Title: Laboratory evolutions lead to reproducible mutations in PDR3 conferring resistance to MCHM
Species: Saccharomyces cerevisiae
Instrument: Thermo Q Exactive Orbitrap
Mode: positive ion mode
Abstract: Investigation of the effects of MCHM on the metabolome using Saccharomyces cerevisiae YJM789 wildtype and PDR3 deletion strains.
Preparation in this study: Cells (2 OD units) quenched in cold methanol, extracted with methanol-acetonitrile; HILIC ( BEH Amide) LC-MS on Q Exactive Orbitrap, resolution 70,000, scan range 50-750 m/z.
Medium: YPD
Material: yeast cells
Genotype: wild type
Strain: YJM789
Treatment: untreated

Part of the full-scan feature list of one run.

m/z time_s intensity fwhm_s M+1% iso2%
110.009 186 2.1e5 6 - -
123.081 186 1.7e5 15 - -
95.061 186 1.6e5 6 - -
151.097 186 1.4e5 10 - -
112.518 187 2.6e6 5 - -
115.964 187 1.9e6 4 - -
69.994 187 1.8e6 4 - -
198.018 187 1.8e6 5 - -
140.996 187 1.8e6 5 - -
121.024 187 1.7e6 4 - -
100.511 187 1.6e6 4 - -
134.530 187 1.5e6 5 - -
91.009 187 1.3e6 4 - -
73.532 187 1.2e6 3 - -
410.522 187 1.1e6 3 53 -
182.022 187 1.1e6 5 - -
207.018 187 9.6e5 5 - -
501.577 187 9.3e5 4 69 -
113.519 187 9.0e5 5 - -
200.013 187 8.0e5 5 - -
230.005 187 7.7e5 4 - -
152.047 187 7.7e5 5 - -
117.960 187 7.0e5 4 - -
98.962 187 6.5e5 5 - -
142.991 187 6.4e5 5 - -
145.955 187 6.4e5 5 - -
238.953 187 5.9e5 4 - -
70.992 187 5.8e5 5 - -
187.981 187 5.1e5 4 - -
120.524 187 5.0e5 4 - -
203.992 187 4.6e5 5 - -
184.018 187 4.5e5 5 - -
334.912 187 4.3e5 3 - -
302.921 187 4.3e5 5 - -
331.914 187 4.0e5 3 - -
154.501 187 3.9e5 5 - -
139.496 187 3.8e5 3 - -
120.528 187 3.7e5 5 - -
153.045 187 3.7e5 4 - -
114.518 187 3.5e5 10 - -
100.957 187 3.2e5 3 - -
108.518 187 3.2e5 3 - -
306.892 187 2.9e5 5 - -
215.984 187 2.7e5 3 - -
125.973 187 2.6e5 3 - -
118.028 187 2.2e5 5 - -
153.994 188 1.8e6 6 - -
257.465 188 1.0e6 5 35 -
262.153 188 4.5e5 4 - -
332.911 188 4.3e5 6 - -
294.147 188 3.5e5 6 - -
199.996 188 3.4e5 15 - -
137.988 188 3.4e5 22 - -
385.693 188 2.9e5 3 - -
265.195 188 2.9e5 6 - -
282.911 188 2.8e5 20 - -
234.132 188 2.7e5 19 - -
331.190 188 2.5e5 24 - -
108.023 188 2.2e5 10 - -
243.102 188 2.1e5 16 - -
57.046 188 1.9e5 14 - -
117.103 188 1.5e5 14 - -
152.995 188 2.2e6 23 - -
82.538 188 2.2e6 3 - -
68.994 188 2.2e6 9 - -
328.916 188 2.0e6 7 15 72
169.978 188 1.8e6 66 - -
89.009 188 1.7e6 6 - -
138.996 188 1.6e6 22 - -
108.016 188 1.2e6 23 - -
98.014 188 1.1e6 6 - -
97.515 188 9.4e5 22 - -
77.999 188 8.6e5 22 - -
99.010 188 7.4e5 23 - -
287.889 188 6.5e5 7 - -
243.018 188 5.9e5 21 - -
130.035 188 5.2e5 7 - -
168.484 188 4.0e5 19 - -
119.025 188 3.6e5 7 - -
160.965 188 3.5e5 20 - -
159.969 188 3.3e5 9 - -
223.015 188 3.2e5 6 - -
195.020 188 3.1e5 6 - -
140.962 188 3.0e5 10 - -
326.920 188 2.9e5 17 - -
327.919 188 2.9e5 4 - -
206.477 188 2.8e5 18 - -
131.975 188 2.7e5 8 - -
112.967 188 2.6e5 6 - -
298.965 188 2.6e5 3 - -
299.913 188 2.4e5 18 - -
131.032 188 2.0e5 5 - -
188.458 188 1.9e5 4 - -
118.123 188 1.8e5 11 - -
278.196 188 1.4e5 9 - -
115.558 189 1.5e6 4 - -
152.036 189 1.5e6 4 - -
88.510 189 1.4e6 12 - -
296.966 189 1.3e6 5 - -
170.041 189 1.3e6 4 - -
